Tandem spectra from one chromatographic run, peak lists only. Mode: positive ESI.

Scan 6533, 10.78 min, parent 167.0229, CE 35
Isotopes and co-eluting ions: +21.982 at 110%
44.049;26.2
46.996;5.6
62.982;100.0
104.057;15.0
108.011;8.6
121.084;50.1
126.022;26.9
126.136;12.7
144.032;7.2

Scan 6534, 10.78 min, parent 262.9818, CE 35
104.992;78.7
116.070;100.0
154.989;14.9
180.979;16.8
202.014;24.9
203.780;13.4
244.855;15.5
245.057;26.4

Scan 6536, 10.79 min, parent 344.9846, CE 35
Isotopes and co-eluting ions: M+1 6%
70.098;2.5
104.992;100.0
165.174;2.8
180.978;5.5
262.981;33.3

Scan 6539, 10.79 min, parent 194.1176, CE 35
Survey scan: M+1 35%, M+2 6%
42.034;2.1
58.065;69.4
59.073;3.9
107.049;76.7
126.838;2.3
135.044;100.0
194.117;36.9

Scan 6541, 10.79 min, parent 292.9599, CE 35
62.982;2.7
105.079;1.0
128.953;100.0
170.100;2.3

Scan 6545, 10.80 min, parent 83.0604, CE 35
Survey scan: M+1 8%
42.034;100.0

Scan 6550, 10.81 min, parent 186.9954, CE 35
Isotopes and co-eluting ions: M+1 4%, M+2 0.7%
104.992;100.0

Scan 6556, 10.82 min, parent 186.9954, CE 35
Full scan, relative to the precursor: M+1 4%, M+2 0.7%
80.994;17.4
104.992;100.0
105.995;83.7
145.115;21.4
155.067;19.8
183.167;22.9

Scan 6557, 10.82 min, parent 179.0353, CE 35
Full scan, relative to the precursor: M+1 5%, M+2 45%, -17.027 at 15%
42.034;3.6
45.033;3.0
53.075;2.0
62.929;59.1
72.955;2.3
73.028;5.3
79.955;51.8
80.939;2.6
97.966;5.5
103.955;11.6
106.081;2.3
120.982;12.6
121.966;21.0
125.888;2.0
138.992;100.0
148.988;13.4
162.008;5.6
179.035;17.5

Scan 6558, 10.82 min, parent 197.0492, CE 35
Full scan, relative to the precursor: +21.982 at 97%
62.982;82.3
67.912;16.2
103.967;13.8
134.045;17.2
141.170;16.6
197.049;100.0

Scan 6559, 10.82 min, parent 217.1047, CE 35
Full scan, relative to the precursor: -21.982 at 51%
62.982;10.5
69.095;8.6
73.991;8.9
205.187;9.5
217.104;100.0

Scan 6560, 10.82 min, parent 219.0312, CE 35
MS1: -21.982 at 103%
47.035;7.7
55.895;8.8
62.982;14.1
86.041;8.2
219.031;100.0

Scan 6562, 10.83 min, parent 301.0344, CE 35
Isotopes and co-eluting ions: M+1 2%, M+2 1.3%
219.031;100.0
260.058;1.1

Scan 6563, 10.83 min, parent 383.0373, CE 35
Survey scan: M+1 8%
189.005;1.5
219.031;100.0
301.034;14.7

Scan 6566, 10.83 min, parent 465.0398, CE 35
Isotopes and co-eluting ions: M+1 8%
59.060;1.1
189.005;1.4
219.031;100.0
301.034;38.7
383.036;5.0

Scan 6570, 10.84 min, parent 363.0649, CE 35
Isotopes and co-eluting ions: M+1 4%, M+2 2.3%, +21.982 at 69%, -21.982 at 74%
62.982;12.7
104.992;5.4
167.023;39.6
189.005;100.0
190.008;2.0
197.049;4.0
219.031;76.6
259.024;10.0
363.065;11.7

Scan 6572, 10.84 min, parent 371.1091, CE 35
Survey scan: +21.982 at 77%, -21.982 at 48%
91.057;1.1
219.031;100.0

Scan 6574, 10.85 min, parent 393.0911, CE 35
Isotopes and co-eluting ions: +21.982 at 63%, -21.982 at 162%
62.982;1.4
179.039;1.3
197.049;86.8
219.031;100.0
260.058;1.2
393.091;9.9

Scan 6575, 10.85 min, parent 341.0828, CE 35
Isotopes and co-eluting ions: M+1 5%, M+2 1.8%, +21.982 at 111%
62.982;2.5
189.005;100.0
190.008;2.2
197.049;2.2
219.031;54.2

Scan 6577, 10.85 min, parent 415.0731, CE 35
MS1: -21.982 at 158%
119.085;2.4
219.031;100.0
415.073;11.6

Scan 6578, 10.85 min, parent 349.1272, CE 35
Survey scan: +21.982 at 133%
62.982;1.1
179.038;1.0
197.049;100.0

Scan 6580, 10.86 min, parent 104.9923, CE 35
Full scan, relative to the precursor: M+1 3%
40.459;4.9
50.725;11.3
52.611;4.3
52.999;4.8
54.433;5.0
64.016;100.0
76.130;4.9
79.159;5.3
80.932;5.3

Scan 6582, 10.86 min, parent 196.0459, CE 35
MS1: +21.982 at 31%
45.033;100.0
56.961;55.2
61.896;61.7
73.028;84.6
73.955;58.5
137.107;66.5
192.833;50.5

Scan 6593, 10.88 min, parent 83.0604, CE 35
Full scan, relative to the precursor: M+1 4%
42.034;100.0

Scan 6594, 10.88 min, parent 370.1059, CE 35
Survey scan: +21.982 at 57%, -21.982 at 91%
197.049;1.1
218.028;10.1
219.031;100.0

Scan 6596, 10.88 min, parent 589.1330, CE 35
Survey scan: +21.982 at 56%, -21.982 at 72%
197.049;35.4
219.031;100.0
257.054;1.4
283.070;1.8
415.073;80.3
589.132;8.0

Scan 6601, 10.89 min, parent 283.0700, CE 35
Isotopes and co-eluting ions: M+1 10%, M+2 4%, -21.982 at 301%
53.981;1.6
89.059;1.7
146.988;1.7
152.959;3.9
157.133;3.1
169.099;1.5
214.977;1.6
217.092;2.0
239.043;1.8
283.070;100.0

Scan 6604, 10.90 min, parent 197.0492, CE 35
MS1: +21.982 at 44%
53.001;7.7
62.982;58.9
73.038;7.8
78.921;8.5
85.864;8.3
134.045;9.3
156.143;8.4
158.108;9.2
197.049;100.0

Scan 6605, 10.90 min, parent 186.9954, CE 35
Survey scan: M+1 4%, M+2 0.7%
57.070;2.2
104.992;100.0

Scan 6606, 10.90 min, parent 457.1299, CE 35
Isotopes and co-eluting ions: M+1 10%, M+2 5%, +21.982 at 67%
197.049;1.4
283.070;100.0
284.073;5.1
457.130;2.7

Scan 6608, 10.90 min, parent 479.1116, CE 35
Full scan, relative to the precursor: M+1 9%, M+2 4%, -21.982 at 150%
59.060;1.2
131.118;3.6
219.031;1.6
239.106;40.6
240.109;9.5
241.102;25.5
283.070;100.0
284.072;4.3
479.111;5.3

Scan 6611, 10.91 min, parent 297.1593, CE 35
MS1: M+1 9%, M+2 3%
59.060;100.0
131.118;2.4
239.106;7.8

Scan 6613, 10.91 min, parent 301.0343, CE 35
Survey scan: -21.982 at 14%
84.081;3.2
100.076;3.3
112.099;1.4
128.094;1.3
131.118;1.8
143.118;1.5
157.133;15.4
174.019;3.0
219.031;5.4
261.088;100.0

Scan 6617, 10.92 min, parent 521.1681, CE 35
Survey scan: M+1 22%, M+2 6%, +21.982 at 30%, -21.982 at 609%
261.088;5.8
283.070;100.0
284.073;4.2
521.168;1.9

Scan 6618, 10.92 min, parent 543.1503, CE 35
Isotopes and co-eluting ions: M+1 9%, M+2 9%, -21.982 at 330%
283.070;100.0
284.073;3.7
543.150;6.5

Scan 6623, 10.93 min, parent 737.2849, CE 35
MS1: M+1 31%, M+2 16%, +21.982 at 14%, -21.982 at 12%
261.088;100.0
262.091;3.0
499.186;17.7
500.189;1.2

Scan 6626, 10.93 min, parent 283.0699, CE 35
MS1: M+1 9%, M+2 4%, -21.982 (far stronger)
58.991;92.4
90.928;83.0
109.044;92.2
156.018;96.2
230.205;100.0
262.177;93.1

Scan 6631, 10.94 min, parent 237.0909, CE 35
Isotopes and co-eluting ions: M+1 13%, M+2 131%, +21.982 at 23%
97.076;77.0
100.076;16.0
128.094;100.0
237.091;17.1

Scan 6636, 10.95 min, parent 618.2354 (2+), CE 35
261.088;100.0
262.091;2.9
499.186;28.8
500.189;1.7

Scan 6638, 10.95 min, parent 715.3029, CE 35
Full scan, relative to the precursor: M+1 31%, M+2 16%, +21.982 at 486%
131.118;2.2
239.106;100.0
240.109;2.1
477.204;7.4

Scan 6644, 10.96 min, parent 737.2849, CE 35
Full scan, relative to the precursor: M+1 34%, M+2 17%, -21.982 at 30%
157.133;1.5
261.088;100.0
262.091;45.8
263.084;33.8
264.087;12.9
302.115;1.0
499.186;5.2
500.189;8.0
501.185;12.2
502.187;13.4

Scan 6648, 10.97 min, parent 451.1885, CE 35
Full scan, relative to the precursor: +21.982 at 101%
70.065;1.8
88.076;26.1
131.118;1.3
152.038;19.0
213.090;100.0
214.093;3.3
239.106;19.2

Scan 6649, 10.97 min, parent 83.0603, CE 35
42.034;100.0

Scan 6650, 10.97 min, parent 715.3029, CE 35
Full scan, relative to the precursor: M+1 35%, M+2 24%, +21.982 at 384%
131.118;2.8
239.106;100.0
240.109;34.7
241.102;4.9
477.205;4.2
478.208;5.9
479.201;1.4

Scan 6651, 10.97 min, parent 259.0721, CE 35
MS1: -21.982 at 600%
51.987;100.0
60.911;84.8
67.057;91.6
67.887;88.4
89.061;94.0

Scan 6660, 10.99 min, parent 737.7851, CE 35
261.088;100.0
262.091;7.9
302.115;2.6
499.186;16.0
500.189;3.4

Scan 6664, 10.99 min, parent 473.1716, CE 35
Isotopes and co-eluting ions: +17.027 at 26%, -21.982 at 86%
59.060;1.4
88.076;2.5
148.004;15.4
174.020;18.0
235.072;100.0
236.076;3.3
239.106;1.7
261.088;49.0
262.091;1.9
473.170;2.1

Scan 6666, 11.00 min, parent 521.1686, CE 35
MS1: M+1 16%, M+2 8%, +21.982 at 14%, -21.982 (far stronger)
261.088;5.9
283.070;100.0
284.072;4.0
324.096;1.3
521.167;1.6

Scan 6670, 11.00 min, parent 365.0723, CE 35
97.028;1.7
109.117;1.5
161.114;1.6
202.992;1.8
283.070;100.0
284.072;2.5
334.129;2.1

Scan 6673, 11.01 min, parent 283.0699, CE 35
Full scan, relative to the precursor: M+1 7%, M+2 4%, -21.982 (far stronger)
51.079;1.2
53.051;1.1
59.060;1.3
63.992;1.1
105.861;1.4
140.959;1.4
152.959;3.1
157.133;1.6
272.976;1.4
283.070;100.0

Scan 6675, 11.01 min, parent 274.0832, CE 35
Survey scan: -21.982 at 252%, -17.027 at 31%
79.887;21.8
88.076;29.2
122.948;23.6
126.079;35.7
143.105;75.6
153.102;47.5
167.115;35.3
257.056;26.7
274.083;100.0

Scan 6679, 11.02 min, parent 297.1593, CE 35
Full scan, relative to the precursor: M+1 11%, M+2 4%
59.060;100.0
131.118;2.8
239.106;7.6

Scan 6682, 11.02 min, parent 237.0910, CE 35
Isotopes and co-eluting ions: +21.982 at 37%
70.066;61.3
81.944;62.4
83.957;63.7
108.897;70.9
128.094;100.0

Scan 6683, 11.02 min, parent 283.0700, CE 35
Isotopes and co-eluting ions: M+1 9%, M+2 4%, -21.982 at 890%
59.940;91.3
82.890;100.0
107.845;96.0
190.101;82.1

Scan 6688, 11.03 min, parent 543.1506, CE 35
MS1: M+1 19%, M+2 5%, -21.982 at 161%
283.070;100.0
284.073;3.9
543.150;5.8

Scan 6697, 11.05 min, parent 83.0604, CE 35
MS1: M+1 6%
42.034;100.0

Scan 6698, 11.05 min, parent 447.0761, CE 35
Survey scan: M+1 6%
59.060;2.1
283.069;100.0
284.072;5.5
365.073;2.0

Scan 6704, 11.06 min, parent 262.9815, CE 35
54.921;95.0
56.987;75.3
97.918;71.2
104.992;100.0
157.991;81.2

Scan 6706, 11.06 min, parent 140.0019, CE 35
57.935;29.3
74.096;33.3
83.060;34.2
98.984;100.0
103.017;26.4
127.120;25.9

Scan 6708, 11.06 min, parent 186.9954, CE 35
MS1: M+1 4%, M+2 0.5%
41.038;1.1
57.070;2.2
104.992;100.0
130.159;1.5

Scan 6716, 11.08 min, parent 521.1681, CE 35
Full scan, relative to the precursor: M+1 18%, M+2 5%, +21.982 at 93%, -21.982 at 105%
261.088;6.2
283.070;100.0
284.073;4.0
521.168;1.8

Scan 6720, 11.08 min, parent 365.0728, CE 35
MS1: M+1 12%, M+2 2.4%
59.060;1.6
69.887;1.3
104.992;5.6
268.047;1.5
283.070;100.0
284.072;2.9
324.096;2.5

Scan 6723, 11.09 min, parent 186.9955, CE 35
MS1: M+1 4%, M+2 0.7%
64.927;66.4
73.917;17.3
104.992;100.0
105.995;75.8
123.964;30.3
154.987;20.7
166.031;22.0

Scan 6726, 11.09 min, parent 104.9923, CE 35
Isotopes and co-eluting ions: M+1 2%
44.049;12.2
51.902;5.0
61.045;5.1
64.016;100.0
83.988;5.1

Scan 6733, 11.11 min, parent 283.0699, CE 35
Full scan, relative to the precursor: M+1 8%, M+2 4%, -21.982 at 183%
89.060;4.2
118.971;7.4
140.959;3.8
143.174;3.1
152.133;3.2
152.959;4.5
185.924;3.1
214.052;3.4
283.070;100.0

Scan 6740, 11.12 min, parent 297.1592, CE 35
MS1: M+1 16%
59.060;100.0
109.979;3.5
131.118;4.5
239.106;5.9

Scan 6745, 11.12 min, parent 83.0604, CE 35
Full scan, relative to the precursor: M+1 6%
42.034;100.0

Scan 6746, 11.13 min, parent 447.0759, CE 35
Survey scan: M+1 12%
59.060;4.2
178.893;1.1
229.988;1.1
283.070;100.0
284.072;5.0
284.306;1.1
324.920;1.2
326.098;1.0
365.073;1.3
430.254;1.4

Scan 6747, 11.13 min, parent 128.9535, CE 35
42.034;22.1
44.049;53.4
62.982;70.8
68.049;28.4
111.092;40.2
128.953;100.0

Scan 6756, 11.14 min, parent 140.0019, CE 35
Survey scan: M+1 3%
50.725;42.4
57.935;24.0
59.574;18.4
83.255;21.2
98.984;100.0
98.988;18.8

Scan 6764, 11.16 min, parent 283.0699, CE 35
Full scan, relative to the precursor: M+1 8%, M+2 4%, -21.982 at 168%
50.725;100.0
62.290;38.5
69.283;34.4
72.875;35.2
92.123;34.4
100.781;40.6
116.286;37.1
129.994;36.5
149.530;45.7
178.289;53.0
191.746;39.7
192.513;37.4
219.615;38.6

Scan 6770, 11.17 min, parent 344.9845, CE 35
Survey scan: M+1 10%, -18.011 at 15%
59.060;6.6
104.992;100.0
142.951;4.7
171.986;4.5
196.195;4.9
246.144;4.4
262.981;35.9

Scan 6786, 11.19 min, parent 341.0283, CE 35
54.048;15.7
59.889;15.2
64.946;15.5
134.994;15.4
141.869;16.2
154.969;26.5
186.236;15.9
202.910;18.4
208.193;15.5
261.762;16.6
275.956;15.5
283.070;100.0

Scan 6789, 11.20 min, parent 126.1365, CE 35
44.047;67.8
44.049;84.2
48.016;67.1
62.089;100.0
111.087;69.1

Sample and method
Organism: Homo sapiens
Mass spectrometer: Thermo Orbitrap Fusion Lumos Tribrid
Study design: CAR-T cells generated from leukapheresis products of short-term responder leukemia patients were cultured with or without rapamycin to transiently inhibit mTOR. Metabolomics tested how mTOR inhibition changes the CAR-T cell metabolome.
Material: CAR-T cells
Method: HILIC positive mode
Health: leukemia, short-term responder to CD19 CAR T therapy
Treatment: rapamycin (mTOR inhibitor)
Dataset: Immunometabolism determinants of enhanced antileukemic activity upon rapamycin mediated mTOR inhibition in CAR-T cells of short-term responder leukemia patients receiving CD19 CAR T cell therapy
